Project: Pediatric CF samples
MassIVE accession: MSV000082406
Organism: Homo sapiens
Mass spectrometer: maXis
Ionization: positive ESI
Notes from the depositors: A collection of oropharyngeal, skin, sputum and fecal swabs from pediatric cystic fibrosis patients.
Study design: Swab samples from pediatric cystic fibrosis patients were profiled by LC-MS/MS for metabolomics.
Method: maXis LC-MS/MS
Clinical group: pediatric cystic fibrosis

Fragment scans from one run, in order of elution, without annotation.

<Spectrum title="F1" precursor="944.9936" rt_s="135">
<MZ>80.9488 233.0819 260.1424 365.1294 648.6730 656.7845 701.7112 943.2723 945.0058</MZ>
<h>713 664 688 621 680 722 798 630 999</h>
</Spectrum>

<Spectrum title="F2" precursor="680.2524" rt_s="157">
<MZ>337.1037 338.1033 365.1348 366.1384</MZ>
<h>400 87 999 303</h>
</Spectrum>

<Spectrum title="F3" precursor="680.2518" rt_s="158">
<MZ>337.1024 338.1071 365.1357 366.1401</MZ>
<h>325 62 999 181</h>
</Spectrum>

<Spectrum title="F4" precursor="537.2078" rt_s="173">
<MZ>223.0961 225.1068 337.1046 338.1066</MZ>
<h>93 219 999 346</h>
</Spectrum>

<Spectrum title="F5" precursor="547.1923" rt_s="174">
<MZ>233.0768 234.0807 249.0093 337.1036 338.1071 365.1327</MZ>
<h>272 74 48 999 173 48</h>
</Spectrum>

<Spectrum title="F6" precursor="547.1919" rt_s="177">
<MZ>233.0759 234.0755 337.1037 338.1053 365.1299</MZ>
<h>117 46 999 256 42</h>
</Spectrum>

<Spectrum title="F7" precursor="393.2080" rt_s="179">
<MZ>149.0208 197.1189 201.0420 203.0595 215.0204 255.0158 257.0736 277.0882 294.9119 393.2070</MZ>
<h>111 89 85 76 87 103 77 77 76 999</h>
</Spectrum>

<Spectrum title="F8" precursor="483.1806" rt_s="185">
<MZ>197.0782 251.1227 267.0516 283.1508 313.2084 318.0813 337.0980 481.1600 481.2616 483.1847</MZ>
<h>103 110 91 180 81 80 95 89 375 999</h>
</Spectrum>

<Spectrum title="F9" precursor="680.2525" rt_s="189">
<MZ>337.1040 338.1075 365.1341 366.1389</MZ>
<h>340 86 999 192</h>
</Spectrum>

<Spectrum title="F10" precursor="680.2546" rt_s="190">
<MZ>337.1039 338.1101 365.1346 366.1379</MZ>
<h>486 106 999 209</h>
</Spectrum>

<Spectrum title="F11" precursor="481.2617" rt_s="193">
<MZ>181.0497 223.0304 237.0030 240.0922 283.1573 291.0384 326.9532 337.1049 339.1078 481.2619</MZ>
<h>96 85 72 64 65 87 70 126 78 999</h>
</Spectrum>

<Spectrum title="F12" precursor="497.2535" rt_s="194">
<MZ>185.0789 225.0412 283.0990 283.1472 337.0977 479.2423 480.2437 481.2544 495.2349 497.2544</MZ>
<h>159 113 119 192 170 953 232 147 150 999</h>
</Spectrum>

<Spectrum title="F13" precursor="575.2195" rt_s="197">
<MZ>137.0601 181.0461 217.0093 233.0758 261.1101 262.1151 263.0952 337.1030 338.1038 365.1345</MZ>
<h>105 245 90 175 281 126 98 999 206 680</h>
</Spectrum>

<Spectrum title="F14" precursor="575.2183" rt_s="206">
<MZ>105.0289 149.0601 249.1104 261.1093 265.1395 337.1030 338.1028 351.0196 365.1336 366.1346</MZ>
<h>85 102 100 291 110 999 143 85 899 315</h>
</Spectrum>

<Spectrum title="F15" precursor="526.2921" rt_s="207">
<MZ>181.0492 219.0827 249.0597 249.1075 267.1563 279.1225 281.1389 299.1190 337.1021 526.2948</MZ>
<h>550 247 386 394 242 231 542 234 545 999</h>
</Spectrum>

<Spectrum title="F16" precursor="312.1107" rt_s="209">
<MZ>105.0334 149.0585 149.0921 163.0252 167.0722 185.0433 213.0466 215.0762 233.0821 235.0806</MZ>
<h>468 999 98 77 85 117 117 93 260 76</h>
</Spectrum>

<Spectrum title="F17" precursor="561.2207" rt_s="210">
<MZ>89.0610 133.0859 181.0462 213.0421 231.0528 249.0626 250.0688 337.1038 387.1311 388.1359</MZ>
<h>100 111 98 234 669 999 79 119 840 115</h>
</Spectrum>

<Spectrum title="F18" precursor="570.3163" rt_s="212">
<MZ>181.0406 219.0996 247.1699 249.1106 250.1135 323.1410 337.1022 365.1313 554.2258 570.3187</MZ>
<h>184 230 101 742 130 96 190 151 101 999</h>
</Spectrum>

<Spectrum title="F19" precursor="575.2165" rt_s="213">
<MZ>149.0583 261.1057 262.1081 263.1263 337.1010 338.1033 353.1830 365.1335 366.1249 575.2091</MZ>
<h>138 369 102 99 999 93 75 636 86 504</h>
</Spectrum>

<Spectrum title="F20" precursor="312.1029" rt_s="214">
<MZ>105.0344 149.0585 167.0663 173.0890 190.0375 204.0744 231.0762 245.0269 295.0541 295.1372</MZ>
<h>886 999 633 140 137 156 276 152 161 159</h>
</Spectrum>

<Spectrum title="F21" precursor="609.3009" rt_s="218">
<MZ>267.1551 268.1609 293.1345 337.1028 365.1326</MZ>
<h>999 103 47 51 156</h>
</Spectrum>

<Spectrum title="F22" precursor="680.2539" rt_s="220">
<MZ>337.1031 338.1045 365.1342 366.1380</MZ>
<h>545 104 999 272</h>
</Spectrum>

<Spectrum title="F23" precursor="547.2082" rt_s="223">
<MZ>107.0839 181.0457 233.0735 257.1144 267.1534 293.1383 337.1044 338.1059 545.1896 547.2153</MZ>
<h>45 46 173 45 100 50 999 167 60 261</h>
</Spectrum>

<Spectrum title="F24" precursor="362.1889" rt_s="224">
<MZ>105.0329 106.0375 137.0608 163.0760 164.0794 181.0486 221.0661 248.0763 275.0375 359.6867</MZ>
<h>584 159 72 999 183 302 80 65 63 96</h>
</Spectrum>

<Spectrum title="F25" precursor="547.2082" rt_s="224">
<MZ>167.0740 181.0504 233.0773 235.0872 261.1035 307.1553 337.1043 338.1130 339.1028 547.2123</MZ>
<h>53 133 288 45 65 56 999 108 52 467</h>
</Spectrum>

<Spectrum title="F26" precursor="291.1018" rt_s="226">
<MZ>137.0582 144.0614 147.0709 158.9965 179.1072 181.0484 215.0235 225.0831 245.0627 255.0489</MZ>
<h>999 113 98 131 97 103 104 95 133 121</h>
</Spectrum>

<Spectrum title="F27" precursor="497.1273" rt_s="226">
<MZ>163.0771 181.0504 183.0215 265.0700 285.1159 307.0822 316.1123 337.1006 351.1374 495.1891</MZ>
<h>59 999 63 73 135 67 71 94 59 146</h>
</Spectrum>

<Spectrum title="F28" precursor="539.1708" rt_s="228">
<MZ>137.0589 233.0766 285.1256 295.1538 309.1312 311.0959 329.0870 337.1019 477.1725 539.1695</MZ>
<h>210 212 340 197 142 251 524 425 280 999</h>
</Spectrum>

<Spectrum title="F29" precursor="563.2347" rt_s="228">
<MZ>245.0682 247.0870 263.0796 301.0961 307.1500 319.1054 320.1051 337.1041 338.1177 365.1308</MZ>
<h>358 161 178 687 465 999 186 493 169 225</h>
</Spectrum>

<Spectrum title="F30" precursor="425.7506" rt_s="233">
<MZ>133.0850 149.0562 181.0494 225.1437 233.0729 239.0920 247.0828 259.0883 261.1238 283.1761</MZ>
<h>999 579 536 362 497 390 466 749 506 381</h>
</Spectrum>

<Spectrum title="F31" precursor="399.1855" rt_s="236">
<MZ>191.0769 193.0701 211.0912 212.0879 229.0911 230.0928 231.0900 247.1011 248.1039 399.1846</MZ>
<h>108 154 926 73 999 172 114 742 143 106</h>
</Spectrum>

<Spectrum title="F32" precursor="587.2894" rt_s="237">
<MZ>229.0914 247.1016 381.1751 399.1849 400.1873 401.1844</MZ>
<h>47 127 137 999 307 186</h>
</Spectrum>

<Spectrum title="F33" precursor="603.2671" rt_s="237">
<MZ>227.0579 245.0682 263.0793 264.0821 281.0907 415.1622 416.1658 433.1728</MZ>
<h>191 392 857 99 84 999 188 82</h>
</Spectrum>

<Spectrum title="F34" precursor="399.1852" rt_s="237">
<MZ>191.0758 211.0883 229.0909 230.0928 231.0902 247.1017 248.1006 249.0991 381.1737 399.1851</MZ>
<h>141 558 999 173 188 783 115 93 101 127</h>
</Spectrum>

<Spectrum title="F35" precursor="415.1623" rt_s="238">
<MZ>171.0306 189.0411 209.0482 227.0577 228.0618 245.0690 246.0737 263.0789 264.0824 281.0904</MZ>
<h>44 99 210 502 65 999 98 770 79 70</h>
</Spectrum>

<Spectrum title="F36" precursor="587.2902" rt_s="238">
<MZ>229.0904 245.0722 247.1030 263.0813 381.1724 383.1735 399.1849 400.1871 401.1845 415.1617</MZ>
<h>49 45 79 77 94 44 999 231 161 57</h>
</Spectrum>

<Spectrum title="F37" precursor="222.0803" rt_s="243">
<MZ>105.0343 121.0365 149.0578 163.0247 181.0320 182.0367 199.0448 200.0451 201.0435 208.0473</MZ>
<h>524 99 117 88 293 97 999 237 126 84</h>
</Spectrum>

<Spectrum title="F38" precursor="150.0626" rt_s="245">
<MZ>77.0390 81.0306 95.0484 95.0623 96.0515 105.0320 106.0367 134.0969</MZ>
<h>286 57 66 46 54 999 124 49</h>
</Spectrum>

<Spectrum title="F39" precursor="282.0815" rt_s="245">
<MZ>105.0329 111.0795 149.0592 179.0018 197.0115 200.0455 201.0424 209.0497 215.0214 227.0552</MZ>
<h>999 179 406 277 416 545 435 208 827 276</h>
</Spectrum>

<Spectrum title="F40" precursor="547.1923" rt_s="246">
<MZ>233.0782 337.1029 338.1066</MZ>
<h>182 999 210</h>
</Spectrum>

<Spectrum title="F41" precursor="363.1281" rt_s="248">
<MZ>105.0333 163.0708 164.0778 201.9854 211.0617 247.0841 260.1024 285.0648 333.6727 361.2206</MZ>
<h>999 477 700 375 380 469 434 434 350 451</h>
</Spectrum>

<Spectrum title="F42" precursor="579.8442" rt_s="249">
<MZ>133.0844 175.0943 177.1101 233.0794 267.1506 283.1808 337.1042 365.1315 366.1368 367.1409</MZ>
<h>295 114 276 138 201 126 999 280 259 411</h>
</Spectrum>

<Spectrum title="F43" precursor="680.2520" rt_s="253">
<MZ>337.1035 338.1058 365.1350 366.1377</MZ>
<h>432 71 999 216</h>
</Spectrum>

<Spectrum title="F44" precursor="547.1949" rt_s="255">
<MZ>233.0777 337.1028 338.1068</MZ>
<h>153 999 134</h>
</Spectrum>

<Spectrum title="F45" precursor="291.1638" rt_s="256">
<MZ>157.0702 175.0782 176.0827 193.0914 194.0927 195.0903 209.0684 231.1060 255.1474 273.1523</MZ>
<h>103 126 59 999 194 161 158 99 51 138</h>
</Spectrum>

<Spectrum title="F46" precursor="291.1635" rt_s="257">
<MZ>123.0785 157.0700 175.0795 191.0592 193.0908 194.0919 195.0863 209.0688 255.1462 273.1538</MZ>
<h>55 174 226 127 999 176 97 226 75 121</h>
</Spectrum>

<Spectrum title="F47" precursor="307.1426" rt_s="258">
<MZ>155.0327 172.0730 173.0459 174.0484 185.1320 191.0561 195.0837 198.1032 209.0687 210.0710</MZ>
<h>148 70 72 72 70 176 72 78 999 102</h>
</Spectrum>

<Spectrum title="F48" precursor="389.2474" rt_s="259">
<MZ>129.0727 170.0519 175.0786 197.0114 209.0690 231.0490 231.1069 233.0730 373.1928 389.2504</MZ>
<h>147 105 126 129 148 145 106 102 102 999</h>
</Spectrum>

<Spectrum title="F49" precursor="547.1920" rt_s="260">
<MZ>233.0783 337.1033 338.1044</MZ>
<h>128 999 168</h>
</Spectrum>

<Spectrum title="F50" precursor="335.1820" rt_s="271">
<MZ>105.0338 106.0358 109.1023 149.0600 150.0627 201.0720 201.1020 274.1219 333.2441 335.1817</MZ>
<h>999 142 92 551 788 142 107 118 139 577</h>
</Spectrum>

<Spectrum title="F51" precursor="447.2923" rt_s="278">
<MZ>125.0964 140.0809 141.0961 227.1256 266.1799 273.1428 279.1433 291.1528 377.1807 447.2960</MZ>
<h>53 58 51 127 51 61 71 57 65 999</h>
</Spectrum>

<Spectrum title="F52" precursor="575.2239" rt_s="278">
<MZ>215.0633 233.0810 261.1075 337.1003 338.1002 349.1222 365.1356 366.1370 367.1400 555.3175</MZ>
<h>63 61 289 647 162 57 999 187 67 55</h>
</Spectrum>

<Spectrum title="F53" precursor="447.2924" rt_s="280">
<MZ>93.0713 123.0782 125.0977 131.0940 181.0515 190.0457 227.1399 239.0646 249.1538 447.2940</MZ>
<h>102 133 282 86 95 101 125 97 95 999</h>
</Spectrum>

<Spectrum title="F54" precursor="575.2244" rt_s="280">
<MZ>199.0552 215.0610 243.1024 261.1070 337.1039 338.1108 349.2006 365.1333 366.1331 367.1404</MZ>
<h>50 53 63 199 719 170 52 999 293 111</h>
</Spectrum>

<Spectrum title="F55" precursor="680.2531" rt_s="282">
<MZ>337.1046 338.1074 365.1344 366.1395</MZ>
<h>495 132 999 264</h>
</Spectrum>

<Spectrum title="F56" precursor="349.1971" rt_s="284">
<MZ>105.0698 125.0939 149.1306 174.0965 179.0539 189.1112 193.1198 215.0202 347.1778 349.1986</MZ>
<h>110 104 120 130 104 101 98 100 110 999</h>
</Spectrum>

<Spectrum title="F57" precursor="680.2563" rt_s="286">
<MZ>337.1033 338.1055 365.1350 366.1370</MZ>
<h>486 70 999 213</h>
</Spectrum>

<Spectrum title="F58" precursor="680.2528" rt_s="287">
<MZ>337.1040 338.1086 365.1350 366.1378</MZ>
<h>433 102 999 235</h>
</Spectrum>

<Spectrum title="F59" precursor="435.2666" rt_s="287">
<MZ>93.0707 189.0476 198.0115 239.0789 241.1189 329.1347 337.2117 343.1056 433.2210 435.2663</MZ>
<h>103 100 106 91 102 93 109 117 99 999</h>
</Spectrum>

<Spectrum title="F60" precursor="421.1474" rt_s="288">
<MZ>91.0580 105.0308 180.9911 191.0682 215.0213 227.1397 261.1113 300.1187 419.2511 421.1469</MZ>
<h>85 115 93 109 132 117 80 79 165 999</h>
</Spectrum>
